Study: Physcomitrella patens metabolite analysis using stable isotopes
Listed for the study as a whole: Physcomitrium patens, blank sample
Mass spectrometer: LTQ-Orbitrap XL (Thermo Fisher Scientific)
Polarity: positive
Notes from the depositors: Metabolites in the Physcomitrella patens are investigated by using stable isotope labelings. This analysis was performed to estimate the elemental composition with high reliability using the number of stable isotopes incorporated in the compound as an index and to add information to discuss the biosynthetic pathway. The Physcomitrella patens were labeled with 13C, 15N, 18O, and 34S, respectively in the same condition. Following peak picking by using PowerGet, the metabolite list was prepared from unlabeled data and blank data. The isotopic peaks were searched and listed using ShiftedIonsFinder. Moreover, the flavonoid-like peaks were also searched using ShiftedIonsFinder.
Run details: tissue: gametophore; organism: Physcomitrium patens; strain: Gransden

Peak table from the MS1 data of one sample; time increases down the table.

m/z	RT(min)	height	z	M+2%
898.428	23.72	2.0e5	1	-
554.237	23.72	1.6e5	2	-
107.070	23.75	3.2e5	-	-
1043.471	23.78	7.6e5	1	21
426.233	23.78	6.5e5	1	-
155.107	23.78	3.6e5	1	-
373.186	23.78	3.0e5	1	-
817.407	23.78	2.0e5	-	-
636.246	23.78	1.3e5	-	-
636.253	23.81	2.3e5	-	-
605.261	23.81	1.5e5	1	-
217.147	23.81	1.3e5	-	-
436.172	23.84	8.7e5	-	-
431.676	23.84	6.4e5	2	-
496.195	23.84	4.9e5	2	-
432.674	23.84	4.9e5	2	-
374.145	23.84	4.2e5	1	-
991.383	23.84	4.2e5	1	15
417.176	23.84	3.9e5	-	-
862.344	23.84	2.9e5	-	-
635.215	23.84	2.0e5	1	-
864.339	23.84	1.9e5	1	-
1070.436	23.84	1.9e5	1	-
403.160	23.84	1.6e5	-	-
635.331	23.84	1.6e5	1	-
511.292	23.86	2.7e5	1	-
624.302	23.86	2.3e5	1	-
636.298	23.86	1.3e5	-	-
452.213	23.89	3.3e5	1	-
635.308	23.89	2.5e5	1	-
1069.451	23.89	2.3e5	1	39
652.298	23.92	7.4e5	-	-
547.186	23.92	4.8e5	1	82
635.246	23.92	3.4e5	-	-
449.165	23.92	2.8e5	-	-
635.321	23.92	2.6e5	-	-
635.231	23.92	2.5e5	1	-
680.329	23.92	2.4e5	-	-
466.192	23.92	2.3e5	-	-
413.144	23.92	1.3e5	-	-
635.254	23.95	6.6e5	-	-
345.099	23.95	2.6e5	2	-
1083.430	23.95	2.5e5	1	-
555.244	23.95	2.2e5	1	-
365.612	23.95	2.2e5	2	-
662.231	23.95	1.8e5	2	-
447.186	23.95	1.6e5	-	-
201.112	23.95	1.3e5	-	-
635.297	23.98	3.8e5	1	-
386.217	23.98	2.2e5	1	-
1029.456	23.98	1.8e5	1	-
748.319	23.98	1.7e5	1	-
506.333	23.98	1.5e5	1	-
205.071	23.98	1.4e5	-	-
673.227	23.98	1.2e5	1	-
339.129	23.98	1.2e5	-	-
395.191	24.01	9.0e5	1	-
377.181	24.01	4.1e5	1	-
653.301	24.01	2.9e5	-	-
710.303	24.01	2.4e5	1	-
412.218	24.01	1.8e5	-	-
304.139	24.01	1.5e5	-	-
429.212	24.01	1.3e5	-	-
359.170	24.01	1.2e5	-	-
1120.059	24.05	4.1e5	1	-
1119.459	24.05	3.2e5	1	20
653.245	24.05	2.3e5	1	-
1119.060	24.05	2.1e5	-	-
1119.859	24.08	4.4e5	1	-
1119.659	24.08	3.6e5	1	-
521.202	24.08	3.5e5	1	-
1118.861	24.08	1.8e5	-	-
1118.661	24.08	1.5e5	-	-
503.203	24.11	8.2e5	2	-
351.201	24.11	7.0e5	1	-
335.113	24.11	6.6e5	1	-
1005.398	24.11	4.9e5	1	14
741.260	24.11	3.7e5	1	-
231.050	24.11	3.7e5	1	-
1119.260	24.11	3.4e5	1	27
353.123	24.11	3.0e5	-	-
333.191	24.11	2.9e5	1	-
619.187	24.11	2.5e5	-	-
635.300	24.11	1.9e5	-	-
446.166	24.11	1.9e5	-	-
166.086	24.11	1.7e5	-	-
677.282	24.11	1.5e5	1	-
416.192	24.11	1.4e5	-	-
1118.460	24.11	1.4e5	-	-
377.174	24.13	4.4e5	1	80
637.251	24.13	3.0e5	1	-
366.176	24.13	3.0e5	-	-
553.286	24.13	1.9e5	-	-
624.302	24.13	1.7e5	1	-
561.302	24.13	1.4e5	-	-
272.201	24.16	2.0e5	1	-
417.176	24.19	5.5e5	1	-
553.301	24.19	4.5e5	1	-
435.186	24.19	2.5e5	1	-
295.092	24.19	2.4e5	-	-
348.111	24.19	1.7e5	-	-
736.209	24.19	1.3e5	1	-
421.207	24.22	2.2e5	-	-
453.248	24.25	3.3e5	-	-
505.320	24.25	1.3e5	-	-
1115.262	24.28	4.2e5	-	-
481.228	24.28	2.9e5	1	-
639.266	24.28	2.5e5	1	-
463.217	24.28	2.0e5	-	-
498.255	24.28	1.7e5	-	-
382.171	24.28	1.4e5	-	-
410.210	24.28	1.3e5	-	-
1115.462	24.31	8.0e5	-	-
1115.062	24.31	3.0e5	-	-
1114.863	24.31	2.3e5	-	-
451.181	24.31	1.8e5	-	-
580.333	24.31	1.8e5	1	-
694.307	24.31	1.4e5	1	-
1114.662	24.31	1.3e5	-	-
203.128	24.31	1.3e5	-	-
426.212	24.34	5.4e5	1	-
494.252	24.34	5.3e5	1	9
1102.053	24.34	3.5e5	1	22
1102.453	24.34	3.1e5	1	-
1102.652	24.34	3.0e5	1	-
1101.853	24.34	2.9e5	1	19
432.674	24.34	2.5e5	2	-
1101.653	24.34	2.4e5	-	-
468.208	24.34	2.2e5	-	-
431.676	24.34	2.2e5	-	-
314.160	24.34	2.1e5	-	-
653.273	24.34	1.7e5	-	-
864.339	24.34	1.5e5	-	-
1101.254	24.34	1.4e5	-	-
537.233	24.34	1.3e5	-	-
265.112	24.37	4.2e5	1	-
1102.253	24.37	3.8e5	1	-
130.050	24.37	3.7e5	-	-
144.048	24.37	2.9e5	-	-
1206.297	24.37	2.5e5	1	-
1206.696	24.37	2.4e5	1	-
1206.497	24.37	2.3e5	1	-
1205.897	24.37	2.2e5	1	17
1206.097	24.37	2.2e5	1	29
410.145	24.37	2.0e5	-	-
618.264	24.37	1.9e5	1	-
1101.453	24.37	1.7e5	-	-
862.345	24.37	1.6e5	-	-
1205.698	24.37	1.6e5	-	-
863.347	24.37	1.4e5	-	-
641.338	24.37	1.4e5	-	-
1084.452	24.39	4.6e5	1	20
649.251	24.39	4.4e5	1	-
881.357	24.39	3.0e5	-	-
311.124	24.39	2.9e5	-	-
309.108	24.39	2.5e5	-	-
467.214	24.39	2.2e5	1	-
525.219	24.39	2.0e5	1	-
432.177	24.39	2.0e5	-	-
858.387	24.39	1.8e5	1	-
495.245	24.39	1.7e5	1	-
916.394	24.39	1.6e5	-	-
577.266	24.43	6.0e5	1	5
553.286	24.46	5.4e5	1	-
674.319	24.46	1.9e5	1	-
782.340	24.46	1.9e5	1	-
611.271	24.49	2.1e5	1	-
748.319	24.52	3.4e5	1	-
504.317	24.55	4.9e5	1	-
478.265	24.55	2.5e5	-	-
498.218	24.55	1.7e5	-	-
445.171	24.55	1.6e5	-	-
463.181	24.55	1.6e5	1	-
267.159	24.55	1.5e5	-	-
429.212	24.55	1.2e5	-	-
1095.503	24.58	1.6e5	1	-
575.250	24.58	1.4e5	1	-
677.282	24.58	1.3e5	-	-
304.176	24.61	7.2e5	1	-
623.271	24.61	1.2e5	1	-
443.191	24.67	1.4e5	-	-
404.192	24.70	3.5e5	1	-
207.102	24.70	2.1e5	-	-
225.112	24.70	2.0e5	-	-
635.213	24.70	1.9e5	1	-
189.091	24.70	1.7e5	-	-
635.333	24.70	1.5e5	1	-
1021.430	24.70	1.4e5	1	-
635.249	24.73	6.4e5	1	50
571.087	24.73	6.3e5	1	-
365.612	24.73	2.7e5	2	-
662.231	24.73	2.5e5	2	-
635.322	24.73	2.5e5	1	-
635.222	24.73	1.9e5	1	-
635.200	24.73	1.3e5	-	-
979.363	24.73	1.2e5	-	-
483.223	24.75	4.7e5	1	-
635.234	24.75	4.0e5	1	-
635.305	24.75	3.5e5	1	-
521.202	24.75	2.8e5	-	-
